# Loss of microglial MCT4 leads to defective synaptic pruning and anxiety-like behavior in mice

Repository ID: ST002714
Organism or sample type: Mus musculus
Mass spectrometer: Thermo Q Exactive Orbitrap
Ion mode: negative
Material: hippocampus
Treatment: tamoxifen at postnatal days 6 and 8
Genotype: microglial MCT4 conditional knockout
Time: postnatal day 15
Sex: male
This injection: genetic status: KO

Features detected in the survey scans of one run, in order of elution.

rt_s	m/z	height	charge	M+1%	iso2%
235	302.826	7.8e3	-	-	-
235	134.942	7.4e3	-	-	-
235	339.002	5.3e3	-	-	-
235	176.935	6.5e4	-	-	-
235	426.022	1.5e4	-	-	-
235	237.988	1.3e4	-	-	-
235	154.927	1.0e4	-	-	-
235	270.931	8.0e3	-	-	-
235	198.892	7.6e3	-	-	-
235	105.018	6.1e3	-	-	-
235	198.917	6.0e3	-	-	-
235	193.910	5.2e3	-	-	-
235	373.808	1.9e4	-	-	-
235	300.101	1.1e4	-	-	-
235	236.861	1.0e4	-	-	-
235	216.842	8.7e3	-	-	-
235	158.949	7.2e3	-	-	-
236	132.029	4.7e4	-	-	-
236	98.972	2.1e4	-	-	-
236	132.945	1.9e4	-	-	-
236	194.901	3.3e4	-	-	-
236	96.971	1.6e4	-	-	-
236	136.963	1.5e4	-	-	-
236	175.945	1.4e4	-	-	-
237	297.820	3.5e4	-	-	-
237	158.924	8.6e3	-	-	-
237	261.025	8.3e3	-	-	-
237	374.796	1.7e4	-	-	-
237	177.039	8.3e3	-	-	-
237	298.818	7.4e3	-	-	-
237	194.936	6.4e3	-	-	-
237	446.964	5.4e3	-	-	-
237	450.785	4.8e3	-	-	-
238	239.860	1.0e4	-	-	-
238	162.018	6.2e3	-	-	-
238	278.809	4.6e3	-	-	-
239	116.924	2.5e4	-	-	-
239	144.976	1.8e4	-	-	-
239	147.066	7.1e3	-	-	-
239	93.027	6.6e3	-	-	-
239	185.081	5.6e3	-	-	-
239	196.975	5.4e3	-	-	-
239	176.044	4.6e3	-	-	-
239	200.850	4.6e3	-	-	-
239	306.990	4.5e3	-	-	-
240	273.966	9.4e4	-	-	-
240	134.899	2.0e4	-	-	-
240	306.076	8.9e3	-	-	-
240	256.820	6.8e3	-	-	-
240	294.848	6.8e3	-	-	-
240	241.059	6.3e3	-	-	-
240	147.048	6.3e3	-	-	-
240	142.981	6.2e3	-	-	-
240	350.883	6.1e3	-	-	-
240	216.944	5.6e3	-	-	-
240	238.859	4.6e3	-	-	-
240	99.924	3.1e4	-	-	-
240	244.939	2.3e4	-	-	-
240	94.982	1.9e4	-	-	-
240	94.976	1.8e4	-	-	-
240	232.939	1.6e4	-	-	-
240	96.971	1.5e4	-	-	-
240	240.858	1.2e4	-	-	-
240	244.861	8.0e3	-	-	-
240	322.044	7.7e3	-	-	-
240	134.900	6.7e3	-	-	-
240	216.864	6.5e3	-	-	-
240	156.065	5.8e3	-	-	-
240	89.013	5.8e3	-	-	-
240	292.946	5.5e3	-	-	-
240	119.923	5.2e3	-	-	-
240	126.055	4.5e3	-	-	-
240	95.951	3.7e3	-	-	-
241	216.861	6.3e3	-	-	-
241	274.966	1.1e4	-	-	-
241	136.963	9.7e3	-	-	-
241	125.899	6.0e3	-	-	-
242	294.837	9.8e3	-	-	-
242	112.954	8.5e3	-	-	-
242	271.971	4.5e3	-	-	-
242	117.931	4.5e3	-	-	-
242	355.882	3.8e3	-	-	-
242	125.023	4.1e3	-	-	-
242	228.063	3.8e3	-	-	-
243	356.881	1.0e4	-	-	-
243	129.029	4.1e3	-	-	-
243	277.820	4.0e3	-	-	-
243	233.978	3.8e3	-	-	-
244	358.884	4.3e3	-	-	-
244	332.802	4.0e3	-	-	-
246	396.761	7.0e3	-	-	-
246	294.885	5.6e3	-	-	-
246	136.039	4.3e3	-	-	-
246	338.795	1.0e5	-	-	-
246	337.796	9.5e4	-	-	-
246	334.797	7.9e4	1	13	63
246	339.796	6.7e4	-	-	-
246	399.762	9.1e3	-	-	-
246	353.882	6.9e3	-	-	-
246	354.881	5.4e3	-	-	-
246	119.923	4.0e3	-	-	-
246	401.761	3.6e3	-	-	-
247	194.896	1.3e4	-	-	-
247	394.764	8.1e3	-	-	-
247	137.023	4.2e3	-	-	-
247	78.965	4.1e3	-	-	-
247	344.795	3.8e3	-	-	-
247	122.974	6.6e3	-	-	-
248	397.762	1.2e4	-	-	-
248	92.032	7.9e3	-	-	-
248	134.071	4.7e3	-	-	-
248	154.994	4.6e3	-	-	-
248	97.028	3.8e3	-	-	-
248	400.762	1.4e4	-	-	-
248	151.039	4.5e3	-	-	-
248	85.006	4.3e3	-	-	-
248	125.059	4.0e3	-	-	-
248	233.154	3.7e3	-	-	-
249	402.763	5.4e3	-	-	-
249	111.044	3.5e3	-	-	-
249	93.044	3.3e3	-	-	-
249	192.957	3.3e3	-	-	-
249	292.890	5.5e3	-	-	-
249	116.958	4.1e3	-	-	-
249	126.904	3.2e3	-	-	-
250	97.039	8.7e4	-	-	-
250	132.055	2.9e4	-	-	-
250	107.035	2.2e4	-	-	-
250	145.051	1.3e4	-	-	-
250	317.922	1.1e4	-	-	-
250	131.035	9.1e3	-	-	-
250	197.909	5.6e3	-	-	-
250	290.893	5.2e3	-	-	-
250	145.889	3.6e3	-	-	-
250	199.133	3.5e3	-	-	-
250	118.040	2.1e4	-	-	-
250	163.061	1.2e4	-	-	-
250	270.888	8.2e3	-	-	-
250	157.051	7.9e3	-	-	-
250	108.055	6.9e3	-	-	-
250	171.066	6.6e3	-	-	-
250	201.076	4.3e3	-	-	-
250	130.956	4.0e3	-	-	-
250	237.915	3.6e3	-	-	-
250	145.086	3.3e3	-	-	-
251	273.883	3.3e4	-	-	-
251	144.055	6.9e3	-	-	-
251	147.066	6.2e3	-	-	-
251	318.848	4.7e3	-	-	-
251	144.976	7.8e3	-	-	-
251	351.860	4.3e3	-	-	-
251	187.061	3.3e3	-	-	-
252	156.920	2.8e4	-	-	-
252	118.950	1.4e4	-	-	-
252	144.922	8.5e3	-	-	-
252	138.909	8.4e3	-	-	-
252	159.066	6.6e3	-	-	-
252	175.061	6.4e3	-	-	-
252	129.018	5.0e3	-	-	-
252	116.078	3.7e3	-	-	-
252	181.008	3.8e4	-	-	-
252	260.975	7.0e3	-	-	-
252	180.951	5.3e3	-	-	-
252	286.973	4.8e3	-	-	-
252	192.077	3.9e3	-	-	-
252	336.964	3.7e3	-	-	-
252	294.903	3.5e3	-	-	-
253	232.965	2.9e4	-	-	-
253	146.965	1.3e4	-	-	-
253	220.913	1.1e4	-	-	-
253	206.897	8.0e3	-	-	-
253	278.931	7.8e3	-	-	-
253	282.957	6.3e3	-	-	-
253	246.959	6.1e3	-	-	-
253	198.931	5.9e3	-	-	-
253	256.926	5.7e3	-	-	-
253	244.874	5.7e3	-	-	-
253	128.958	5.5e3	-	-	-
253	177.986	5.1e3	-	-	-
253	118.968	3.9e3	-	-	-
253	256.846	3.2e3	-	-	-
253	164.956	3.5e4	-	-	-
253	152.977	3.4e4	-	-	-
253	188.938	2.7e4	-	-	-
253	190.954	2.7e4	-	-	-
253	223.019	1.8e4	-	-	-
253	209.003	1.8e4	-	-	-
253	142.995	1.4e4	-	-	-
253	164.963	1.3e4	-	-	-
253	142.974	1.1e4	-	-	-
253	128.979	9.2e3	-	-	-
253	116.971	7.7e3	-	-	-
253	102.955	7.7e3	-	-	-
253	184.915	6.2e3	-	-	-
253	230.955	6.1e3	-	-	-
253	200.910	5.9e3	-	-	-
253	262.927	5.5e3	-	-	-
253	276.991	5.3e3	-	-	-
253	234.981	4.5e3	-	-	-
253	104.952	3.3e3	-	-	-
